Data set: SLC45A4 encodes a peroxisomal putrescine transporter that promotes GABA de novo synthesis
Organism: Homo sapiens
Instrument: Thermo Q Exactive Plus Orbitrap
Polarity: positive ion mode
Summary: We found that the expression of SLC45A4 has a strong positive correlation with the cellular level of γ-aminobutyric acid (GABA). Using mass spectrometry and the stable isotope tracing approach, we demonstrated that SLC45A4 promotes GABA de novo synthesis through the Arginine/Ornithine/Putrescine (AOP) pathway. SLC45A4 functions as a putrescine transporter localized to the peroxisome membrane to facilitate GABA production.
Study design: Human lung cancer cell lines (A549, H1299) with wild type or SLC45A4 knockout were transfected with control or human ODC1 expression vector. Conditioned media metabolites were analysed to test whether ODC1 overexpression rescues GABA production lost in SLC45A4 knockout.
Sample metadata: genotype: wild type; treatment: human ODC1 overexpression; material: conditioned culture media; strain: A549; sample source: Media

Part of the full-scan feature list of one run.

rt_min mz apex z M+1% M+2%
1.97 290.269 1.2e5 - - -
1.97 170.118 1.2e5 - - -
1.97 294.206 1.0e5 - - -
1.97 223.154 9.4e4 - - -
1.97 198.185 6.2e4 - - -
1.97 198.149 5.8e4 - - -
1.97 267.195 5.6e4 - - -
1.97 413.250 5.2e4 - - -
1.97 126.092 4.7e4 - - -
1.97 95.024 4.5e4 - - -
1.97 241.095 4.4e4 - - -
1.98 307.186 2.3e5 - - -
1.98 311.205 1.7e5 - - -
1.98 760.585 1.0e5 1 55 -
1.98 267.180 9.4e4 - - -
1.98 191.091 9.3e4 - - -
1.98 207.018 7.8e4 - - -
1.98 124.076 7.3e4 - - -
1.98 786.007 6.8e4 - - -
1.98 178.986 6.6e4 - - -
1.98 355.233 6.5e4 - - -
1.98 82.053 6.4e4 - - -
1.98 153.102 6.4e4 - - -
1.98 439.265 5.9e4 - - -
1.98 86.061 5.8e4 - - -
1.98 264.144 5.5e4 - - -
1.98 253.191 5.2e4 - - -
1.98 258.279 4.9e4 - - -
1.98 252.207 4.8e4 - - -
1.98 316.175 4.5e4 - - -
1.98 544.339 4.5e4 - - -
1.98 140.045 4.4e4 - - -
1.98 245.136 4.0e4 - - -
1.98 195.186 3.8e4 - - -
1.98 230.248 2.1e5 - - -
1.98 152.107 2.0e5 - - -
1.98 138.091 1.8e5 - - -
1.98 158.190 1.4e5 - - -
1.98 402.233 1.2e5 - - -
1.98 126.066 1.1e5 - - -
1.98 349.122 1.1e5 - - -
1.98 155.118 1.0e5 - - -
1.98 357.087 8.2e4 - - -
1.98 144.175 7.9e4 - - -
1.98 631.413 7.2e4 - - -
1.98 724.469 6.8e4 - - -
1.98 299.149 6.5e4 - - -
1.98 343.295 6.4e4 - - -
1.98 146.060 5.9e4 - - -
1.98 372.259 5.7e4 - - -
1.98 155.154 5.3e4 - - -
1.98 179.118 4.8e4 - - -
1.98 289.162 4.6e4 - - -
1.98 186.185 4.1e4 - - -
1.99 160.043 2.2e5 - - -
1.99 156.138 1.8e5 - - -
1.99 200.201 1.4e5 - - -
1.99 226.129 1.3e5 - - -
1.99 219.174 1.1e5 - - -
1.99 201.196 1.0e5 - - -
1.99 168.102 8.3e4 - - -
1.99 174.149 7.4e4 - - -
1.99 227.175 7.0e4 - - -
1.99 177.112 5.6e4 - - -
1.99 141.102 5.5e4 - - -
1.99 156.102 4.5e4 - - -
1.99 172.170 4.5e4 - - -
1.99 211.180 4.2e4 - - -
1.99 270.155 2.0e5 - - -
1.99 358.207 1.6e5 - - -
1.99 182.081 1.4e5 - - -
1.99 548.364 1.3e5 - - -
1.99 421.259 1.2e5 2 59 -
1.99 207.144 1.1e5 - - -
1.99 443.272 1.1e5 - - -
1.99 296.170 1.0e5 - - -
1.99 415.277 9.9e4 - - -
1.99 675.440 9.5e4 2 86 -
1.99 785.505 8.6e4 - - -
1.99 308.185 8.6e4 - - -
1.99 326.196 8.3e4 - - -
1.99 305.158 7.3e4 - - -
1.99 494.325 6.3e4 - - -
1.99 139.087 6.0e4 - - -
1.99 209.138 5.5e4 - - -
1.99 182.190 5.2e4 - - -
1.99 156.113 4.8e4 - - -
1.99 236.164 4.5e4 - - -
2.00 652.411 2.1e5 - - -
2.00 399.249 2.1e5 2 31 -
2.00 522.356 2.1e5 1 31 -
2.00 314.181 2.0e5 - - -
2.00 472.275 1.9e5 - - -
2.00 692.406 1.9e5 1 27 -
2.00 230.078 1.9e5 - - -
2.00 209.103 1.7e5 - - -
2.00 297.217 1.6e5 - - -
2.00 703.575 1.6e5 1 45 -
2.00 351.213 1.6e5 - - -
2.00 460.312 1.4e5 - - -
2.00 377.233 1.4e5 2 44 -
2.00 428.249 1.4e5 - - -
2.00 328.212 1.3e5 - - -
2.00 736.432 1.3e5 - - -
2.00 719.466 1.3e5 2 76 -
2.00 504.338 1.3e5 - - -
2.00 231.084 1.3e5 - - -
2.00 696.438 1.2e5 - - -
2.00 697.454 1.2e5 2 69 -
2.00 401.262 1.2e5 - - -
2.00 416.286 1.1e5 - - -
2.00 741.479 1.1e5 2 74 -
2.00 395.239 1.1e5 - - -
2.00 592.390 1.1e5 - - -
2.00 437.291 1.0e5 - - -
2.00 636.417 1.0e5 - - -
2.00 157.170 1.0e5 - - -
2.00 321.131 9.7e4 - - -
2.00 763.492 9.6e4 2 83 -
2.00 459.304 9.4e4 - - -
2.00 653.424 8.8e4 - - -
2.00 200.237 8.4e4 - - -
2.00 393.265 8.4e4 - - -
2.00 680.443 8.3e4 - - -
2.00 347.083 8.3e4 - - -
2.00 275.110 8.0e4 - - -
2.00 446.260 7.9e4 - - -
2.00 384.223 7.9e4 - - -
2.00 368.254 7.5e4 - - -
2.00 327.201 7.4e4 - - -
2.00 176.071 7.1e4 - - -
2.00 780.458 6.7e4 - - -
2.00 481.317 6.6e4 - - -
2.00 740.464 6.5e4 - - -
2.00 332.183 6.5e4 - - -
2.00 807.518 6.5e4 2 80 -
2.00 282.206 6.4e4 - - -
2.00 167.118 6.3e4 - - -
2.00 490.286 6.3e4 - - -
2.00 253.128 6.2e4 - - -
2.00 355.220 5.8e4 - - -
2.00 84.056 5.5e4 - - -
2.00 340.197 5.4e4 - - -
2.00 240.180 4.8e4 - - -
2.00 185.128 4.7e4 - - -
2.01 261.131 2.0e5 - - -
2.01 150.055 1.3e5 - - -
2.01 357.236 1.1e5 - - -
2.01 465.286 8.8e4 - - -
2.01 325.121 7.0e4 - - -
2.01 503.330 4.8e4 - - -
2.01 319.136 4.2e4 - - -
2.01 251.176 4.2e4 - - -
2.01 184.133 4.0e4 - - -
2.01 235.118 7.0e4 - - -
2.01 163.100 6.6e4 - - -
2.01 88.040 4.9e4 - - -
2.02 225.029 9.1e4 - - -
2.02 185.165 6.3e4 - - -
2.02 192.944 5.2e4 - - -
2.02 158.165 4.1e4 - - -
2.02 537.878 1.6e5 - - -
2.02 578.905 1.3e5 - - -
2.02 184.003 1.1e5 - - -
2.02 353.090 6.4e4 - - -
2.02 201.976 6.4e4 - - -
2.02 240.028 5.3e4 - - -
2.02 335.181 4.4e4 - - -
2.03 244.191 1.1e5 - - -
2.03 172.058 8.1e4 - - -
2.03 218.108 4.9e4 - - -
2.03 226.180 1.7e5 - - -
2.05 266.971 4.5e4 - - -
2.05 141.983 5.0e4 - - -
2.06 129.139 1.0e5 - - -
2.06 203.223 8.5e4 - - -
2.06 150.179 5.6e4 - - -
2.06 325.102 4.8e4 - - -
2.08 175.001 1.4e5 - - -
2.08 151.197 7.3e4 - - -
2.08 176.997 5.7e4 - - -
2.09 222.005 1.8e5 - - -
2.09 167.048 1.3e5 - - -
2.09 199.039 8.5e4 - - -
2.09 158.012 6.2e4 - - -
2.09 183.061 5.2e4 - - -
2.09 202.001 4.7e4 - - -
2.09 239.978 4.2e4 - - -
2.09 166.054 4.0e4 - - -
2.11 225.072 6.7e4 - - -
2.11 177.038 5.8e4 - - -
2.12 166.052 9.1e4 - - -
2.12 200.034 9.9e4 - - -
2.14 176.139 1.6e5 - - -
2.15 253.044 8.4e4 - - -
2.15 124.024 3.9e4 - - -
2.18 184.057 5.0e4 - - -
2.18 115.123 8.9e4 - - -
2.20 241.050 2.1e5 - - -
2.21 89.054 5.2e4 - - -
2.21 184.045 4.8e4 - - -
2.23 540.330 1.8e5 2 52 -
2.24 628.382 1.9e5 2 68 -
2.24 562.343 2.2e5 2 45 -
2.24 584.356 2.1e5 2 56 -
2.24 606.369 2.1e5 2 59 -
2.24 650.395 1.7e5 1 40 -
2.24 496.304 1.0e5 - - -
2.24 474.291 6.7e4 2 44 -
2.24 673.411 4.5e4 - - -
2.25 518.317 1.5e5 2 41 -
2.27 452.278 4.2e4 - - -
2.27 650.897 1.2e5 - - -
2.27 694.421 1.0e5 2 78 -
2.27 716.435 7.6e4 2 77 -
2.27 128.954 5.7e4 - - -
2.27 607.373 5.4e4 - - -
2.27 585.359 4.6e4 - - -
2.27 496.806 4.5e4 - - -
2.28 672.408 1.4e5 2 63 -
2.28 133.983 1.3e5 - - -
2.28 180.978 6.4e4 - - -
2.28 738.448 4.9e4 2 82 -
2.28 629.385 4.9e4 - - -
2.29 94.066 4.0e4 - - -
2.32 167.093 1.6e5 - - -
2.33 569.937 2.1e5 - - -
2.35 140.068 5.3e4 - - -
2.35 134.060 5.2e4 - - -
2.37 162.907 9.4e4 - - -
2.41 163.983 4.7e4 - - -
2.43 393.298 4.6e4 - - -
2.44 242.053 4.1e4 - - -
2.44 403.101 3.9e4 - - -
2.47 262.982 4.1e4 - - -
2.47 127.123 5.4e4 - - -
2.49 537.878 1.6e5 - - -
2.49 578.905 1.3e5 - - -
2.50 167.082 8.9e4 - - -
2.53 101.108 4.6e4 - - -
2.55 248.170 5.5e4 - - -
2.55 488.395 4.6e4 - - -
2.59 185.021 5.5e4 - - -
2.59 258.030 5.3e4 - - -
2.59 399.178 4.1e4 - - -
2.63 537.878 1.3e5 - - -
2.63 369.311 4.5e4 - - -
2.68 537.878 1.4e5 - - -
2.68 578.905 9.4e4 - - -
2.68 569.937 7.2e4 - - -
2.72 204.102 4.4e4 - - -
2.73 197.968 5.5e4 - - -
2.76 199.073 3.9e4 - - -
2.77 137.046 2.2e5 - - -
2.78 159.028 5.9e4 - - -
2.82 578.906 1.7e5 - - -
2.82 552.910 1.6e5 - - -
2.86 219.110 6.4e4 - - -
2.87 578.905 1.9e5 1 24 -
2.87 552.910 1.7e5 - - -
2.87 569.937 1.3e5 - - -
2.87 214.988 7.7e4 - - -
2.87 597.912 6.2e4 - - -
2.87 535.883 5.7e4 - - -
2.89 528.180 6.2e4 - - -
2.89 614.939 4.9e4 - - -
2.92 201.073 1.1e5 - - -
2.92 301.056 5.2e4 - - -
2.92 243.083 4.7e4 - - -
2.96 121.040 4.4e4 - - -
2.99 214.988 4.1e4 - - -
3.00 537.878 1.9e5 1 21 -
3.00 578.905 1.5e5 - - -
3.00 555.908 1.5e5 - - -
3.00 552.910 1.2e5 - - -
3.00 614.938 5.1e4 - - -
3.00 597.912 4.8e4 - - -
3.00 127.073 5.2e4 - - -
3.01 246.170 7.6e4 - - -
3.06 614.939 4.1e4 - - -
3.07 230.989 1.0e5 - - -
3.08 82.945 7.9e4 - - -
3.09 80.948 2.1e5 - - -
3.09 173.916 4.4e4 - - -
3.10 214.943 7.4e4 - - -
3.10 187.058 4.9e4 - - -
3.10 392.264 4.5e4 - - -
3.11 233.099 4.6e4 - - -
3.11 153.091 4.2e4 - - -
3.11 216.940 4.2e4 - - -
3.11 90.055 3.9e4 - - -
3.12 198.011 1.4e5 - - -
3.12 221.078 1.4e5 - - -
3.12 209.987 5.8e4 - - -
3.12 220.118 4.0e4 - - -
3.13 144.040 1.8e5 - - -
3.13 249.073 1.5e5 - - -
3.13 158.056 7.8e4 - - -
3.13 214.036 6.4e4 - - -
3.13 714.027 4.4e4 - - -
3.13 650.395 4.3e4 - - -
3.13 344.207 4.1e4 - - -
3.14 232.047 7.9e4 - - -
3.14 716.024 7.8e4 - - -
3.14 251.041 5.8e4 - - -
3.14 528.180 5.7e4 - - -
3.15 138.030 2.2e5 - - -
3.15 232.066 5.7e4 - - -
3.17 305.157 4.1e4 - - -
3.18 710.070 4.9e4 - - -
3.20 578.905 1.8e5 - - -
3.20 552.910 1.8e5 - - -
3.23 252.171 4.5e4 - - -
3.23 214.988 4.5e4 - - -
3.23 222.113 3.9e4 - - -
3.24 338.050 1.5e5 - - -
3.24 340.047 1.2e5 - - -
3.24 444.057 8.5e4 - - -
3.24 551.062 7.0e4 - - -
3.24 552.060 7.0e4 - - -
3.24 393.050 4.1e4 - - -
3.24 719.058 1.6e5 - - -
3.24 707.075 8.6e4 - - -
3.24 446.054 8.2e4 - - -
3.24 448.051 5.4e4 - - -
3.25 336.053 7.3e4 - - -
3.25 554.057 6.0e4 - - -
3.25 342.044 5.7e4 - - -
3.26 391.053 4.2e4 - - -
3.26 150.112 1.6e5 - - -
3.26 553.059 7.6e4 - - -
3.26 716.061 7.4e4 - - -
3.26 721.055 5.1e4 - - -
3.26 177.044 4.5e4 - - -
3.26 499.057 4.4e4 - - -
3.32 179.041 4.0e4 - - -
3.33 552.910 2.0e5 - - -
3.33 569.937 1.6e5 - - -
3.36 174.957 4.9e4 - - -
3.37 210.079 9.2e4 - - -
3.37 215.983 6.0e4 - - -
3.39 141.041 1.6e5 - - -
3.41 118.061 5.3e4 - - -
3.42 222.062 5.8e4 - - -
3.42 184.035 4.4e4 - - -
3.42 250.057 9.7e4 - - -
3.42 722.016 5.1e4 - - -
3.42 284.295 4.4e4 - - -
3.43 156.984 1.1e5 - - -
3.43 152.057 6.8e4 - - -
3.43 241.094 6.5e4 - - -
3.43 291.253 3.9e4 - - -
3.44 569.937 1.8e5 - - -
3.44 183.051 1.1e5 - - -
3.44 113.046 7.2e4 - - -
3.44 720.019 6.7e4 - - -
3.44 597.912 6.1e4 - - -
3.44 614.939 5.3e4 - - -
3.44 256.263 5.1e4 - - -
3.44 95.024 4.8e4 - - -
3.44 172.097 4.4e4 - - -
3.44 323.197 4.2e4 - - -
3.44 185.128 4.1e4 - - -
3.45 274.201 1.1e5 - - -
3.45 116.046 8.8e4 - - -
3.45 718.022 8.4e4 - - -
3.45 344.207 4.3e4 - - -
3.45 304.285 3.8e4 - - -
3.45 156.040 1.3e5 - - -
3.45 182.067 8.2e4 - - -
3.46 221.078 1.3e5 - - -
3.46 198.062 7.3e4 - - -
3.46 113.035 6.0e4 - - -
3.46 137.046 2.1e5 - - -
3.46 140.045 8.0e4 - - -
3.46 276.196 3.9e4 - - -
3.46 126.066 3.8e4 - - -
3.46 191.091 3.8e4 - - -
3.47 297.217 1.0e5 - - -
3.47 188.128 6.6e4 - - -
3.47 157.076 4.1e4 - - -
3.48 158.981 4.2e4 - - -
3.48 158.096 4.6e4 - - -
3.49 243.064 4.6e4 - - -
3.49 184.133 3.9e4 - - -
3.49 214.943 6.6e4 - - -
3.49 88.040 3.9e4 - - -
3.51 201.073 1.2e5 - - -
3.51 275.110 4.9e4 - - -
3.51 179.118 3.8e4 - - -
3.51 168.961 3.8e4 - - -
3.52 231.084 1.1e5 - - -
3.52 216.940 4.4e4 - - -
3.55 301.056 5.1e4 - - -
3.56 80.948 2.0e5 - - -
3.61 597.912 1.7e5 - - -
3.61 614.939 1.6e5 - - -
3.61 535.883 1.3e5 - - -
3.61 214.988 9.0e4 - - -
3.61 576.910 8.9e4 - - -
